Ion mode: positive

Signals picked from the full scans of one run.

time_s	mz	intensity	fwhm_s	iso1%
1114	102.954	3.0e0	5	-
1115	408.791	2.1e1	7	-
1115	101.967	6.1e0	9	-
1116	185.987	1.6e1	4	-
1116	195.915	7.1e0	6	-
1116	107.953	1.5e1	4	-
1116	409.814	6.1e0	3	-
1117	117.936	2.7e1	3	-
1117	146.941	1.8e1	4	-
1117	140.995	1.1e1	7	-
1117	105.967	4.3e0	5	-
1118	100.933	1.2e1	4	-
1118	241.893	1.0e1	4	-
1118	138.977	5.1e0	6	-
1118	128.030	4.1e0	7	-
1119	186.966	2.7e1	10	-
1119	163.940	8.1e0	5	-
1119	111.027	6.1e0	4	-
1119	143.965	3.1e1	3	-
1119	141.896	4.1e0	5	-
1120	116.956	5.1e0	4	-
1120	102.092	1.4e1	3	-
1121	155.008	2.7e1	5	-
1121	143.961	3.9e1	3	-
1121	193.927	1.1e1	7	-
1122	102.012	3.0e0	5	-
1123	145.934	2.8e1	8	-
1123	100.938	2.0e1	8	-
1123	512.819	8.2e0	6	-
1123	146.944	1.7e1	5	-
1124	111.973	1.3e1	4	-
1125	103.963	5.1e0	4	-
1125	143.963	3.2e1	16	-
1125	111.030	7.1e0	2	-
1126	128.955	3.2e1	18	-
1126	105.961	5.0e0	5	-
1127	100.935	1.3e1	3	-
1127	112.963	1.0e1	3	-
1128	160.991	1.2e1	10	-
1129	146.939	1.5e1	4	-
1129	201.876	4.1e0	4	-
1129	408.798	1.3e1	4	-
1129	111.978	8.1e0	4	-
1130	139.963	1.8e1	3	-
1130	112.966	6.1e0	5	-
1130	101.967	5.1e0	4	-
1133	155.008	2.4e1	6	-
1133	186.960	2.2e1	7	-
1133	102.092	1.5e1	5	-
1133	144.960	5.1e0	4	-
1133	149.954	4.6e0	2	-
1134	163.947	1.7e1	6	-
1134	116.961	5.2e0	4	-
1136	100.938	1.7e1	4	-
1136	258.887	1.4e1	4	-
1136	151.953	6.1e0	5	-
1136	101.969	6.1e0	4	-
1137	145.936	3.3e1	5	-
1137	116.952	7.9e0	6	-
1137	154.968	5.1e0	5	-
1138	111.972	7.0e0	5	-
1138	101.941	3.0e0	4	-
1139	235.871	6.1e0	6	-
1140	158.969	4.3e1	5	-
1140	163.945	1.7e1	5	-
1141	453.781	5.2e0	3	-
1141	145.941	3.3e1	5	-
1141	100.935	1.4e1	9	-
1141	111.031	6.1e0	5	-
1142	111.036	4.1e0	5	-
1142	142.963	2.6e1	8	-
1143	143.962	2.9e1	14	-
1143	128.041	5.1e0	3	-
1143	112.963	6.1e0	4	-
1144	135.949	3.6e1	37	-
1144	117.940	3.3e1	39	-
1144	100.970	3.2e0	4	-
1144	110.972	3.0e0	5	-
1144	154.968	7.1e0	6	-
1145	111.973	8.1e0	4	-
1145	112.959	6.1e0	4	-
1145	158.966	3.5e1	3	-
1145	246.867	1.3e1	3	-
1145	182.968	1.2e1	5	-
1145	116.975	3.0e0	3	-
1146	102.095	1.8e1	11	-
1147	159.965	8.0e0	4	-
1147	139.023	5.1e0	3	-
1147	171.156	5.1e0	4	-
1148	139.964	1.8e1	7	-
1148	160.988	1.2e1	6	-
1148	125.971	5.1e0	5	-
1148	107.074	3.0e0	4	-
1148	139.971	2.3e1	5	-
1148	115.973	5.1e0	5	-
1149	128.954	2.8e1	11	-
1149	101.966	8.1e0	2	-
1150	201.012	8.7e0	5	-
1150	100.936	1.2e1	7	-
1152	155.005	1.8e1	5	-
1152	145.964	1.5e1	5	-
1152	241.882	9.1e0	6	-
1152	128.957	2.6e1	4	-
1152	453.791	9.1e0	9	-
1153	143.966	2.7e1	4	-
1153	146.941	1.2e1	5	-
1153	131.989	4.1e0	3	-
1154	107.954	1.4e1	12	-
1154	195.906	6.1e0	4	-
1154	184.991	6.1e0	5	-
1154	155.011	2.2e1	6	-
1154	142.967	1.8e1	4	-
1154	144.964	6.1e0	7	-
1156	107.069	6.1e0	3	-
1156	223.065	5.1e0	3	-
1157	177.998	5.1e0	4	-
1157	105.969	5.7e0	3	-
1158	258.891	1.4e1	7	-
1158	220.051	8.1e0	4	-
1159	135.948	3.4e1	16	-
1159	159.972	1.0e1	4	-
1160	112.963	4.1e0	4	-
1160	117.938	3.2e1	4	-
1160	262.862	1.0e1	3	-
1160	223.070	5.1e0	4	-
1161	116.957	5.1e0	3	-
1161	111.029	3.0e0	6	-
1162	130.972	2.0e1	6	-
1162	160.997	1.3e1	4	-
1162	143.966	2.7e1	5	-
1162	195.914	8.1e0	8	-
1163	112.962	5.1e0	3	-
1164	186.963	1.8e1	9	-
1164	163.942	1.6e1	9	-
1164	117.939	3.3e1	6	-
1166	149.957	1.1e1	3	-
